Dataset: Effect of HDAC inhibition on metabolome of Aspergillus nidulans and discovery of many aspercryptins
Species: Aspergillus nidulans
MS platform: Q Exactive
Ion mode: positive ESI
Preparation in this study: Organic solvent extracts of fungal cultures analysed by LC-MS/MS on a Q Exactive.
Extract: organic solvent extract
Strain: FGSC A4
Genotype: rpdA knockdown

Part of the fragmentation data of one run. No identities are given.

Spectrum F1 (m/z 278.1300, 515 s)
157.0494	999
149.0232	657
158.0528	110
57.0707	71
133.0496	41
203.0913	37

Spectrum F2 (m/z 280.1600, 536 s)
149.0233	999
150.0266	120
57.0706	116

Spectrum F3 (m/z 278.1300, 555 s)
157.0494	999
149.0232	728
158.0528	107
57.0707	78
133.0496	38
203.0913	36

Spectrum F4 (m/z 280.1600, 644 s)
149.0233	999
150.0266	116
57.0706	115

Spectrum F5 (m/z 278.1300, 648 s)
157.0495	999
149.0233	735
158.0528	109
57.0707	76
133.0496	40
203.0913	39

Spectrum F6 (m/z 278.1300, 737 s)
157.0494	999
149.0232	753
158.0527	106
57.0707	80
203.0913	37
133.0496	36

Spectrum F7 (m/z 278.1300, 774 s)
157.0494	999
149.0232	547
158.0528	109
57.0707	62
133.0496	39
203.0913	35

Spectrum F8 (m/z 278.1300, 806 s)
157.0495	999
149.0233	519
158.0528	106
57.0707	54
203.0912	39
133.0496	38

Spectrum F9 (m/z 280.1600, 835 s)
149.0232	999
57.0706	113
150.0265	113

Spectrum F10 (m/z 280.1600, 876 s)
149.0232	999
150.0265	114
57.0706	103

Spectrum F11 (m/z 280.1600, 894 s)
149.0232	999
150.0265	121
57.0706	112
167.0338	30

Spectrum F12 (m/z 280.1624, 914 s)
149.0232	999
150.0265	124
57.0706	111

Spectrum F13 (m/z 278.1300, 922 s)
157.0495	999
149.0233	706
158.0528	111
57.0707	68
133.0496	41
203.0913	39

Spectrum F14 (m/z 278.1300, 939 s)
157.0494	999
149.0232	704
158.0527	109
57.0707	72
133.0495	39
203.0913	38

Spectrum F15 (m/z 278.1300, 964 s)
157.0495	999
149.0233	636
158.0528	109
57.0707	70
133.0496	39
203.0914	37

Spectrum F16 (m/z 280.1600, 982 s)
149.0232	999
150.0265	115
57.0706	111

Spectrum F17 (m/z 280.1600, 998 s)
149.0232	999
150.0265	116
57.0706	115

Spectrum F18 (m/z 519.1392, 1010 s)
299.0617	999
167.0555	322
344.9764	201
415.0364	150
359.0285	141
149.0450	141
91.0579	125
281.0508	102
239.0950	90
223.0634	60
300.0620	46

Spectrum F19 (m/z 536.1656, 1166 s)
299.0615	999
167.0555	230
415.0363	221
281.0505	107
359.0284	106
300.0618	92
239.0949	82
344.9765	77
149.0448	76
91.0578	55
223.0636	54

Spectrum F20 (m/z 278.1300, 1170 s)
157.0494	999
149.0232	532
158.0527	109
57.0707	53
133.0495	42
203.0912	38

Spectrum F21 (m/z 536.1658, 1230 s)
299.0617	999
167.0555	281
415.0364	244
359.0284	146
281.0506	111
149.0448	103
239.0951	96
344.9765	93
300.0623	77
91.0579	63
223.0637	53
503.1068	33
416.0369	32

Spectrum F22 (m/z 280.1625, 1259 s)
149.0233	999
150.0266	120
57.0706	115

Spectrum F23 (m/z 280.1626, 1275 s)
149.0232	999
150.0266	118
57.0706	103

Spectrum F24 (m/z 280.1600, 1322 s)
149.0233	999
150.0266	125
57.0707	115

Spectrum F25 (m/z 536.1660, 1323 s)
299.0616	999
167.0555	235
415.0365	234
359.0285	142
281.0509	117
239.0949	97
149.0450	93
344.9760	93
300.0617	72
223.0638	62
91.0579	48
503.1074	31

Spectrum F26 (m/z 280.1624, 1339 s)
149.0232	999
150.0266	122
57.0706	117

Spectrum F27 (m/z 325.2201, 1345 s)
149.0233	999
57.0707	159
150.0267	138
205.0861	41
167.0342	30

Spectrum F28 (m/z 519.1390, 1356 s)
299.0616	999
167.0555	311
344.9763	180
359.0284	152
91.0579	139
415.0364	133
281.0508	128
149.0448	114
239.0948	93
300.0617	59
223.0636	50
73.0475	32

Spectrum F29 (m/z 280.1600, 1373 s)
149.0232	999
150.0265	117
57.0706	108

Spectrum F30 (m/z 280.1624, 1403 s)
149.0233	999
150.0266	120
57.0706	104
167.0339	30

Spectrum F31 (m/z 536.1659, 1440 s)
299.0618	999
167.0556	262
415.0367	242
359.0287	148
281.0508	121
344.9765	90
149.0450	89
239.0948	86
223.0638	66
277.0706	59
300.0619	57
91.0578	37

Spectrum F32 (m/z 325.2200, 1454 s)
149.0233	999
57.0707	150
150.0267	122
205.0860	44
141.0546	37
167.0339	36

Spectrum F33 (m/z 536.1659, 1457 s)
299.0616	999
167.0554	265
415.0367	259
359.0286	122
281.0506	103
239.0949	97
277.0708	90
149.0449	89
344.9767	77
300.0617	56
223.0636	54
91.0579	53

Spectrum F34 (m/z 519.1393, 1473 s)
299.0617	999
167.0555	328
344.9764	184
359.0287	150
415.0365	138
91.0579	135
149.0449	110
281.0509	104
239.0947	91
300.0631	47
223.0637	47

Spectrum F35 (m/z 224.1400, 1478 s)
207.1127	999
149.0233	747
177.0546	382
150.0266	108
178.0580	78
224.1393	69
200.9724	62
208.1163	50

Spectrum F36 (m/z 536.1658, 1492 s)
299.0616	999
167.0554	261
415.0365	237
359.0279	125
277.0706	124
281.0505	108
344.9764	91
149.0448	90
239.0948	90
300.0619	67
259.0600	63
223.0636	55
91.0579	49
243.0648	33
416.0374	32

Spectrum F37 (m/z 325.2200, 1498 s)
149.0234	999
57.0708	146
150.0268	124
141.0547	58
205.0862	50
167.0338	38
283.0583	32
169.0497	30

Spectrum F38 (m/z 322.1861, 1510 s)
157.0496	999
193.0497	908
203.0914	446
281.0333	322
276.0866	310
179.0703	227
149.0235	151
299.0437	145
253.0005	92
102.0554	84
192.0659	78
263.0229	62
194.0532	50
84.0814	44
277.1541	42
304.0818	40
232.0967	36
299.0612	35
111.1171	32
158.0530	31
89.0602	31
171.1380	30

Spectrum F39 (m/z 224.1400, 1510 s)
207.1127	999
149.0233	827
177.0546	435
150.0266	123
178.0579	92
224.1392	64
200.9723	63
208.1162	48

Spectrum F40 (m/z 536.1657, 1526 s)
299.0616	999
167.0554	238
415.0367	235
277.0706	184
359.0280	111
281.0506	107
344.9767	105
149.0450	92
239.0949	83
259.0599	70
223.0636	65
300.0629	57
91.0580	55
243.0657	36

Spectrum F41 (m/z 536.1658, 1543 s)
299.0617	999
167.0556	258
415.0367	244
277.0707	195
281.0510	130
359.0285	128
149.0449	97
239.0950	89
344.9767	84
259.0603	82
243.0653	71
300.0616	58
223.0636	54
91.0579	48
179.0704	46

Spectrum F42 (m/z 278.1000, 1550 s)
157.0495	999
233.0807	381
149.0233	307
261.0756	242
158.0528	110
133.0496	40
203.0913	37
57.0707	31

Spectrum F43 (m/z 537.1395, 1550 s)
299.0614	999
277.0705	913
300.0617	349
259.0599	293
167.0554	289
243.0650	260
415.0365	205
416.0367	121
149.0448	120
125.0599	120
278.0780	119
123.0442	116
281.0509	107
124.0520	104
359.0282	100
239.0951	91
344.9763	83
261.0757	79
231.0651	76
91.0579	69
179.0703	67
223.0633	60

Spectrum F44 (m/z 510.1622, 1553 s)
136.0618	999
357.0966	166
137.0459	111
179.0703	68

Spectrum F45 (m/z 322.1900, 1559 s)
157.0497	999
281.0334	942
179.0704	665
203.0915	455
263.0228	322
299.0443	260
253.0003	194
62.0609	149
149.0235	111
193.0496	105
271.0491	65
282.0360	58
125.0211	56
299.0616	49
231.0654	47
171.1381	44
250.0126	44
287.0914	44
253.0379	40
89.0605	38
151.0968	38
111.1172	35

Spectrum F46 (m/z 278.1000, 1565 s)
157.0495	999
233.0808	580
261.0757	360
149.0234	294
158.0529	107
133.0497	43
203.0914	36
57.0707	35

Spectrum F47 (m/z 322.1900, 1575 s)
157.0497	999
281.0333	870
179.0704	691
203.0915	477
299.0440	283
253.0005	231
263.0225	225
149.0234	188
125.0211	100
271.0492	76
193.0500	70
62.0609	67
282.0365	56
277.0713	53
231.0647	51
299.9930	50
250.0126	49
180.0739	43
253.0386	38
299.0617	38
251.0006	38
281.9821	36

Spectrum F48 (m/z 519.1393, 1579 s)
299.0616	999
167.0555	301
344.9767	183
359.0285	157
415.0366	147
91.0579	126
149.0449	106
281.0507	105
239.0951	86
179.0706	54
300.0627	52
223.0638	45
397.0922	39
340.0701	36
322.0602	30

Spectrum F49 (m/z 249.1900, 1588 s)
161.0961	999
176.1196	202
118.0780	164
150.0676	145
160.1247	114
133.1013	38

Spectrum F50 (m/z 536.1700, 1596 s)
299.0617	999
277.0707	249
415.0369	238
167.0555	233
359.0287	121
281.0509	117
344.9765	101
239.0952	91
259.0602	86
149.0450	83
223.0636	57
243.0655	51
300.0623	48
125.0599	41
91.0578	38
503.1080	31

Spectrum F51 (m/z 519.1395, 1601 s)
299.0616	999
167.0554	304
344.9763	164
397.0919	139
359.0284	138
415.0363	131
149.0448	119
91.0579	115
281.0508	111
239.0949	90
223.0638	67
300.0617	53
73.0476	42
179.0702	37
225.0427	31

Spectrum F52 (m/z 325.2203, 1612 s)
149.0233	999
179.0703	341
57.0707	142
150.0267	104
307.0812	92
167.0704	63
148.0393	48
141.0548	43
205.0861	41
178.0627	41
251.0001	34
167.0339	30

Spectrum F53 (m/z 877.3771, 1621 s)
877.3743	999
593.2394	598
611.2493	229
267.1336	214
239.1387	64
765.3301	60
575.2294	58
112.0758	52
354.3845	48
260.0892	48
249.8923	46
316.7903	45
446.1252	44
280.8051	43
296.7349	42
428.7699	42
342.8004	40
223.9978	40
65.9580	32

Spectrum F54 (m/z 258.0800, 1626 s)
146.0600	999
216.0654	918
132.0444	791
188.0706	787
198.0549	617
240.0653	267
174.0550	261
212.0707	217
190.0862	191
184.0756	144
214.0864	52
229.0859	52
231.0648	46
81.0705	44
230.0806	42
71.0862	42
89.0602	41
57.0707	37
109.1014	35
170.0599	35
217.0470	31
234.0760	31

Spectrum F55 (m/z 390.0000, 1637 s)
364.0238	999
390.0031	684
371.9926	299
318.0186	258
290.0238	174
346.0131	120
114.0917	119
328.0020	115
223.0636	101
300.0083	87
347.9922	74
194.0810	66
299.0613	64
179.0705	57
147.0652	44
245.0443	43
157.0493	41
330.9897	39
149.0234	35

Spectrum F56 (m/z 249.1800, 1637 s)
161.0961	999
176.1196	203
118.0780	168
150.0676	141
160.1247	118
133.1013	39

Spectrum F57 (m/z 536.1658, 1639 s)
299.0615	999
167.0554	272
277.0705	255
415.0364	235
259.0598	115
359.0279	114
149.0449	106
281.0507	105
344.9760	92
239.0950	83
223.0636	77
300.0613	75
243.0650	63
91.0579	49
125.0599	45
278.0786	33
124.0521	33

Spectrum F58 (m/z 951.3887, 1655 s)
906.3296	999
622.1927	272
888.3204	228
907.3342	120
734.2462	97
640.2039	92
267.1339	33
604.1804	31
747.4107	31

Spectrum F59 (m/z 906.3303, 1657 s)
906.3300	999
622.1911	492
888.3191	285
267.1343	262
734.2440	241
323.0688	200
640.2081	138
604.1820	116
295.0738	86
277.0634	83
451.1148	81
733.1107	74
223.1441	69
595.7706	69
876.0812	65
433.1078	64
435.1229	63
164.1067	63
442.9240	60
257.9572	59
427.3822	59
736.2293	57

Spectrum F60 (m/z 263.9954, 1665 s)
240.9793	999
258.9899	594
217.0860	103
222.9687	91
139.0390	63
245.1384	60
235.0603	46
187.0965	43
157.0497	32
241.9827	31

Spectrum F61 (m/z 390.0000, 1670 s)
364.0239	999
390.0032	694
318.0185	267
371.9927	264
290.0237	168
346.0132	130
328.0027	110
300.0081	51
114.0917	48
365.0273	41
330.9901	33
223.0637	32

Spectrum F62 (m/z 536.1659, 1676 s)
299.0615	999
415.0364	271
167.0554	242
277.0705	201
359.0282	125
281.0506	114
344.9765	100
149.0449	88
239.0950	82
259.0603	66
223.0634	62
300.0618	59
91.0579	50
243.0650	46

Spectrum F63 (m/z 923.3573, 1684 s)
906.3297	999
622.1926	341
888.3192	205
907.3333	112
734.2451	97
267.1335	78
604.1834	68
640.2061	59
323.0685	41
905.3342	39
295.0747	34
794.2778	34
